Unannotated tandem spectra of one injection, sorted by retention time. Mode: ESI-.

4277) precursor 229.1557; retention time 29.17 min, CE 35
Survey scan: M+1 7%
Ion m/z             Relative intensity
=======================================
116.034             474
130.066             38
185.173             999
211.134             16

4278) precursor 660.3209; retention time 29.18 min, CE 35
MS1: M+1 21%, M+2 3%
Ion m/z             Relative intensity
=======================================
514.411             11
527.352             12
529.702             12
531.520             17
573.533             17
598.346             30
615.141             37
616.314             48
624.522             23
625.431             16
629.430             26
630.529             50
641.359             173
642.340             999
643.446             45
650.738             11
651.428             12

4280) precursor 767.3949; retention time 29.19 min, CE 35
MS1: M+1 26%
Ion m/z             Relative intensity
=======================================
238.136             24
422.317             12
423.365             150
450.347             85
489.375             112
490.329             36
505.319             85
533.399             303
551.476             275
558.584             38
589.744             13
590.503             42
602.354             94
638.348             26
662.306             19
680.441             405
705.457             399
719.340             66
722.687             16
723.629             31
731.506             29
736.975             21
737.582             110
749.360             999
750.424             26

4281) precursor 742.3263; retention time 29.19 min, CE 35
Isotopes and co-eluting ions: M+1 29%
Ion m/z             Relative intensity
=======================================
237.935             10
448.172             11
466.363             38
483.446             10
498.344             14
577.316             53
595.339             256
612.772             10
613.490             168
628.564             12
697.652             15
698.611             44
706.359             40
711.497             12
712.593             22
724.388             999
725.445             10

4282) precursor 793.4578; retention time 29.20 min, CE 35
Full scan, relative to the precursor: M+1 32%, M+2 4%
Ion m/z             Relative intensity
=======================================
224.083             11
299.209             16
326.205             42
379.341             77
396.343             434
413.284             60
444.124             10
492.373             20
493.293             14
510.351             145
559.214             35
577.559             23
609.437             504
621.517             79
639.472             17
657.329             12
660.397             31
688.426             10
705.307             12
731.486             13
748.415             25
749.353             22
763.529             11
775.291             999
776.412             96

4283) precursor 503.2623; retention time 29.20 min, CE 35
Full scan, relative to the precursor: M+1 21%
Ion m/z             Relative intensity
=======================================
164.056             17
197.246             15
217.146             10
224.217             29
241.255             20
242.146             13
257.170             12
261.140             431
320.270             33
389.235             104
425.426             12
441.395             32
458.315             21
459.410             31
467.473             11
468.193             15
469.329             235
484.314             88
485.486             146
486.334             999
487.376             19

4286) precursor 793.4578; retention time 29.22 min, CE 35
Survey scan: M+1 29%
Ion m/z             Relative intensity
=======================================
224.155             10
297.151             13
299.168             30
326.136             27
378.255             28
379.215             57
396.301             420
413.301             46
444.256             23
492.328             15
493.279             13
510.445             134
559.289             47
577.334             18
609.415             545
621.473             58
639.501             15
657.359             21
660.222             36
678.335             15
731.390             21
748.323             29
749.395             37
757.426             11
763.346             12
775.315             999
776.385             69

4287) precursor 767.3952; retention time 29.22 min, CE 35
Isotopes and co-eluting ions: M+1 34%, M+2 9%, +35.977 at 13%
Ion m/z             Relative intensity
=======================================
215.095             21
238.094             16
379.327             15
391.454             21
420.404             10
422.466             36
423.323             246
448.307             10
450.467             84
489.447             141
490.354             57
505.536             65
533.357             323
534.371             10
551.497             234
558.193             21
590.302             63
602.324             97
608.381             21
634.231             11
638.601             30
662.514             34
680.490             496
705.539             437
719.502             109
722.569             24
723.481             121
731.423             19
732.414             16
736.819             23
737.421             155
749.429             999
750.608             37

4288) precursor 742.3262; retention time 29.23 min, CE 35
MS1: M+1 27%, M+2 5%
Ion m/z             Relative intensity
=======================================
466.336             26
577.349             36
595.286             179
613.471             123
698.502             21
706.408             29
724.371             999
725.356             12

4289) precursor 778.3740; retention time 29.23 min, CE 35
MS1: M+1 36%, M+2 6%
Ion m/z             Relative intensity
=======================================
408.351             15
585.442             191
603.390             15
628.377             37
629.431             112
631.456             11
646.472             26
647.431             122
660.432             36
673.466             62
686.391             14
690.450             99
691.513             161
704.455             166
716.472             54
734.420             999
748.436             167
760.346             290

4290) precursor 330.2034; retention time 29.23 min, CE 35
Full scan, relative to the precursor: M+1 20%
Ion m/z             Relative intensity
=======================================
199.246             12
229.176             62
243.182             80
268.277             63
286.186             999
295.260             17
300.182             439
312.268             159

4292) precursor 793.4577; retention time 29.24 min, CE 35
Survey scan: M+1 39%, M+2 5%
Ion m/z             Relative intensity
=======================================
299.147             37
326.318             36
347.111             12
352.345             18
378.273             42
379.277             106
393.466             12
396.268             679
413.348             97
444.305             22
462.344             11
477.365             15
492.404             16
493.436             17
494.297             13
510.426             269
512.472             18
559.412             46
577.502             16
609.424             744
621.508             117
639.496             32
642.204             15
657.362             33
660.379             32
678.246             35
730.977             15
731.707             11
748.420             41
749.539             46
756.490             18
757.488             16
763.492             11
774.578             94
775.362             999
776.591             113

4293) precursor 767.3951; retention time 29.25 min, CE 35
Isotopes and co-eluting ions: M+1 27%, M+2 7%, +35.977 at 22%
Ion m/z             Relative intensity
=======================================
215.144             17
238.259             14
422.283             51
423.406             261
450.523             70
489.510             139
490.427             43
505.496             94
533.366             299
534.278             18
538.354             18
551.407             240
558.452             36
577.385             10
590.433             54
594.453             11
602.421             107
616.690             11
621.555             15
638.370             20
652.575             15
662.328             12
680.414             533
688.352             12
701.938             23
705.536             497
714.017             13
719.473             80
723.406             52
731.537             24
732.275             25
737.272             140
749.484             999
750.461             22

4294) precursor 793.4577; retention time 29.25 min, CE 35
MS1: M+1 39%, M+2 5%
Ion m/z             Relative intensity
=======================================
224.182             14
299.305             68
300.229             16
326.203             48
352.396             18
379.370             155
380.327             16
396.322             989
397.392             204
413.256             97
414.355             16
437.276             17
465.348             15
492.419             46
493.463             33
494.450             17
510.389             356
511.321             93
512.368             18
559.376             22
560.313             35
578.234             19
591.681             16
609.408             999
610.526             309
621.510             179
622.536             56
639.457             36
661.371             15
678.465             23
749.514             25
750.431             35
758.421             19
775.440             222
776.377             663
777.451             63

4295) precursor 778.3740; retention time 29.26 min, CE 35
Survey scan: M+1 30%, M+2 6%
Ion m/z             Relative intensity
=======================================
408.275             12
585.482             214
603.456             14
611.445             13
617.388             16
628.447             42
629.456             149
646.542             17
647.438             111
660.519             40
662.503             10
672.714             14
673.484             53
686.451             18
690.375             107
691.469             166
704.497             202
716.504             59
730.353             17
734.398             999
748.407             199
760.356             249

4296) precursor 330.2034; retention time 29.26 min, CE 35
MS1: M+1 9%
Ion m/z             Relative intensity
=======================================
103.938             30
130.113             11
199.043             13
229.161             73
243.193             74
268.204             45
286.169             999
300.290             466
312.163             109
313.210             11

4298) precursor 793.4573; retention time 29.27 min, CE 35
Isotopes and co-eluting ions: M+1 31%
Ion m/z             Relative intensity
=======================================
224.172             25
297.290             14
299.207             84
326.270             51
352.310             17
378.377             52
379.298             155
380.348             34
393.381             13
396.290             999
397.288             215
413.364             99
414.399             32
437.322             20
465.468             11
492.351             27
493.533             46
494.399             22
510.364             335
511.439             106
512.574             23
560.452             11
592.393             11
609.382             956
610.410             373
621.420             192
622.385             60
639.478             22
661.188             18
678.659             24
732.355             15
750.526             24
758.310             17
775.708             144
776.446             663
777.410             77

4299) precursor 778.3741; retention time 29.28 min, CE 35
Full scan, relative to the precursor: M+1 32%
Ion m/z             Relative intensity
=======================================
408.401             21
486.309             11
585.502             180
603.459             12
611.264             20
617.371             12
628.311             26
629.331             126
635.492             12
646.353             15
647.440             87
660.481             35
663.551             10
673.313             52
690.395             96
691.471             171
704.531             172
716.419             62
730.508             17
734.384             999
747.820             27
748.468             176
759.677             30
760.425             245

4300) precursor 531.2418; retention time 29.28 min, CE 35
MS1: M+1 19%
Ion m/z             Relative intensity
=======================================
286.246             13
300.235             22
414.334             11
415.422             18
443.451             12
486.408             24
487.422             27
500.461             17
501.448             14
512.353             126
513.325             999

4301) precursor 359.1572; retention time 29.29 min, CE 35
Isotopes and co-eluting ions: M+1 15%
Ion m/z             Relative intensity
=======================================
116.034             17
128.016             184
130.056             13
146.048             41
180.142             13
223.146             280
224.238             16
229.111             425
230.161             29
242.265             69
243.265             133
244.303             16
267.083             11
314.282             161
315.305             145
328.214             94
329.271             33
340.315             65
341.256             999

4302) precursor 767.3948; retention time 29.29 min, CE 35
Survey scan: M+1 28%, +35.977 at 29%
Ion m/z             Relative intensity
=======================================
308.294             37
411.439             24
423.313             155
424.460             93
450.024             23
451.383             22
489.417             24
490.477             133
491.429             33
505.254             30
506.289             29
533.299             160
534.493             103
551.621             97
552.466             138
558.775             45
576.671             21
577.434             19
590.452             34
591.394             22
602.505             28
603.455             75
639.412             17
653.413             15
680.658             262
681.477             237
705.596             173
706.575             282
719.404             19
720.373             119
724.510             121
733.566             27
737.454             19
738.438             110
749.359             254
750.370             999

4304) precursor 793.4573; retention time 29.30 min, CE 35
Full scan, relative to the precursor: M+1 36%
Ion m/z             Relative intensity
=======================================
224.180             22
297.341             14
299.188             70
326.231             97
327.335             18
335.246             28
352.347             21
378.456             63
379.369             166
380.320             35
393.421             14
396.267             999
397.405             163
413.352             126
414.461             23
492.392             24
493.421             28
510.365             352
511.464             94
512.539             23
560.387             27
577.591             15
602.860             13
609.419             873
610.405             351
621.452             158
622.433             37
632.664             14
639.408             28
640.412             19
661.268             15
678.599             18
749.468             15
775.648             114
776.416             634
777.476             80

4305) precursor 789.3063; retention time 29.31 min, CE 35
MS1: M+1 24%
Ion m/z             Relative intensity
=======================================
236.087             17
317.225             50
318.070             14
335.248             11
361.266             108
379.185             180
389.278             12
464.519             11
508.324             445
532.367             47
555.311             22
598.334             53
616.319             80
642.242             75
660.308             999
673.610             14
691.476             14
744.569             30
745.435             248
770.404             132
771.382             192
772.500             20

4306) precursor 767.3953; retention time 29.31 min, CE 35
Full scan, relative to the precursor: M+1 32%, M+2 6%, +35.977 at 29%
Ion m/z             Relative intensity
=======================================
423.239             199
424.493             110
450.443             105
451.545             55
489.494             119
490.502             205
505.360             84
506.377             82
509.774             31
533.343             392
534.472             236
551.407             169
552.524             168
553.395             41
558.399             72
590.543             55
591.397             72
602.388             59
603.533             49
619.513             30
638.362             40
639.617             50
652.404             65
680.435             347
681.485             434
705.618             293
706.581             414
719.554             68
720.431             93
723.513             37
724.575             222
737.433             72
738.443             124
749.562             714
750.514             999
751.413             37

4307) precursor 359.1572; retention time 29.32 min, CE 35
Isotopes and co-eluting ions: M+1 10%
Ion m/z             Relative intensity
=======================================
127.944             86
145.944             15
209.242             11
223.146             86
229.146             214
230.168             13
242.210             42
243.223             72
244.225             13
267.166             26
283.994             12
314.220             92
315.159             115
328.295             52
329.294             33
341.207             999

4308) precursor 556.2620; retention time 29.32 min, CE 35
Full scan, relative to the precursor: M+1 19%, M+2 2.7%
Ion m/z             Relative intensity
=======================================
242.242             15
257.035             14
280.302             14
298.269             31
312.207             11
313.258             13
354.288             12
365.352             16
372.274             23
409.256             352
427.378             361
440.311             32
468.144             18
476.384             37
493.481             18
494.416             35
511.394             100
512.360             52
520.357             120
525.413             18
526.437             24
537.436             120
538.353             999
539.318             15
547.319             10

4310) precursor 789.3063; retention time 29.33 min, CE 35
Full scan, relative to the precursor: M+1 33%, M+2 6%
Ion m/z             Relative intensity
=======================================
236.157             22
317.298             34
361.199             87
379.259             103
508.331             401
532.188             17
555.429             17
598.223             48
616.306             74
642.356             98
658.996             13
660.398             999
661.496             20
727.369             15
744.370             20
745.321             178
754.393             10
770.444             47
771.459             142
772.467             18

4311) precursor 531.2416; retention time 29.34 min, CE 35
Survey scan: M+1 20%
Ion m/z             Relative intensity
=======================================
256.165             21
286.199             20
300.264             13
414.357             16
415.429             16
416.424             10
443.298             15
486.436             37
487.315             43
495.347             10
496.468             11
500.320             49
501.396             29
512.448             212
513.303             999

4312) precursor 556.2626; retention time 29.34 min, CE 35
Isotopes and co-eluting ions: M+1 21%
Ion m/z             Relative intensity
=======================================
239.111             11
257.176             13
280.228             18
298.261             17
313.155             11
365.281             15
372.255             33
409.231             277
427.256             367
440.338             24
441.322             18
476.293             17
493.527             23
494.335             26
511.312             101
512.360             40
520.216             111
525.306             13
526.365             23
537.272             111
538.320             999
546.614             15
547.360             10

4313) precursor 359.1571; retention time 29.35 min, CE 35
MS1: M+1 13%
Ion m/z             Relative intensity
=======================================
127.960             53
129.929             16
144.952             11
146.077             22
223.107             131
224.225             23
229.243             248
242.218             69
243.214             89
284.142             12
314.245             123
315.258             141
324.178             12
328.267             91
329.239             47
341.287             999

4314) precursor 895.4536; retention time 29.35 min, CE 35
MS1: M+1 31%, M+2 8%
Ion m/z             Relative intensity
=======================================
294.871             16
308.374             16
313.160             62
325.239             35
343.205             187
422.658             29
450.503             14
505.491             22
533.378             99
546.546             13
550.509             79
551.545             113
590.374             49
602.578             29
608.460             38
638.346             17
679.340             33
680.009             16
680.621             65
683.366             28
687.469             15
701.439             54
718.669             20
719.403             161
731.261             38
748.217             23
816.660             14
829.463             15
833.520             17
847.479             156
851.532             18
853.513             13
859.002             15
865.454             477
877.454             999
878.316             45

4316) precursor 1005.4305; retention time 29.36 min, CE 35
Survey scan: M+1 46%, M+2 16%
Ion m/z             Relative intensity
=======================================
495.325             13
573.293             21
606.279             15
622.452             33
687.500             30
702.322             70
705.441             26
720.429             24
743.411             25
761.466             22
816.415             240
834.391             201
840.407             24
858.486             222
876.470             142
969.346             35
970.455             20
987.424             999
988.333             13

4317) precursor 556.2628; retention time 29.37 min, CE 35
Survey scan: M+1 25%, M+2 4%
Ion m/z             Relative intensity
=======================================
238.969             10
280.165             22
298.308             32
312.124             12
365.329             18
372.351             25
409.284             362
427.288             376
440.402             20
441.400             23
450.352             10
476.366             27
493.303             15
494.371             23
511.354             106
512.386             65
520.316             126
521.450             13
525.458             15
526.591             11
537.493             156
538.315             999
539.303             23

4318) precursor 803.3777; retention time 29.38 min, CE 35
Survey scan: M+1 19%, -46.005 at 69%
Ion m/z             Relative intensity
=======================================
441.297             20
503.386             10
521.386             69
522.327             12
559.469             18
595.564             15
639.301             87
656.468             16
741.460             51
758.651             25
759.650             22
766.829             19
767.563             76
773.575             19
784.535             698
785.431             999

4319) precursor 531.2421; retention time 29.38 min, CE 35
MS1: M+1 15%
Ion m/z             Relative intensity
=======================================
256.133             17
286.267             20
401.217             12
414.229             13
415.320             18
425.234             10
443.440             28
468.385             11
486.297             43
487.335             56
495.360             11
499.827             13
500.552             31
501.510             31
512.349             182
513.279             999

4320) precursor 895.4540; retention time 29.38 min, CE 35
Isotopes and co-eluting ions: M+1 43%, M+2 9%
Ion m/z             Relative intensity
=======================================
295.285             18
313.131             95
325.248             48
343.269             179
422.473             18
423.341             19
450.454             20
533.488             93
534.447             11
550.373             55
551.508             165
558.382             11
590.369             54
602.336             14
608.011             14
630.582             11
638.459             34
679.866             18
680.600             56
701.423             49
719.263             127
731.595             37
748.581             34
766.554             13
790.579             14
833.647             41
847.513             196
851.511             34
853.607             18
859.417             35
865.524             470
877.401             999
878.454             39

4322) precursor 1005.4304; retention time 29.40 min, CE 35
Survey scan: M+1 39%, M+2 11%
Ion m/z             Relative intensity
=======================================
573.366             14
606.374             12
622.454             28
687.449             35
702.290             68
705.407             23
720.327             19
743.412             28
761.439             20
816.476             188
834.479             189
840.280             22
858.404             190
876.479             158
943.176             12
969.422             40
970.493             11
987.408             999
988.333             18

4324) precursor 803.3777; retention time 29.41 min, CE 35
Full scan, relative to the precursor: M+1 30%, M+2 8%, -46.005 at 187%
Ion m/z             Relative intensity
=======================================
441.311             17
503.251             12
521.263             36
522.443             13
559.510             24
595.502             15
621.407             13
639.404             45
723.261             12
741.622             22
758.565             19
759.479             16
767.391             93
784.384             411
785.396             999

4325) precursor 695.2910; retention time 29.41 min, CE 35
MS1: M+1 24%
Ion m/z             Relative intensity
=======================================
547.299             14
558.272             11
576.412             14
579.391             13
615.326             12
632.432             17
633.458             24
650.435             43
651.446             27
659.446             22
676.539             113
677.340             999

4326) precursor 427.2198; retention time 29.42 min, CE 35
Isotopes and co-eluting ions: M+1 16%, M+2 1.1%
Ion m/z             Relative intensity
=======================================
127.973             277
181.105             12
183.161             12
201.190             12
225.139             15
243.197             58
280.194             29
298.235             322
299.274             22
365.320             115
383.341             84
398.357             15
409.224             999
410.256             69

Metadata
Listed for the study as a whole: food metagenome, blank sample
MS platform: LTQ-FT (Thermo Fisher Scientific)
Sample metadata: organism: food metagenome; food: Natto
Project: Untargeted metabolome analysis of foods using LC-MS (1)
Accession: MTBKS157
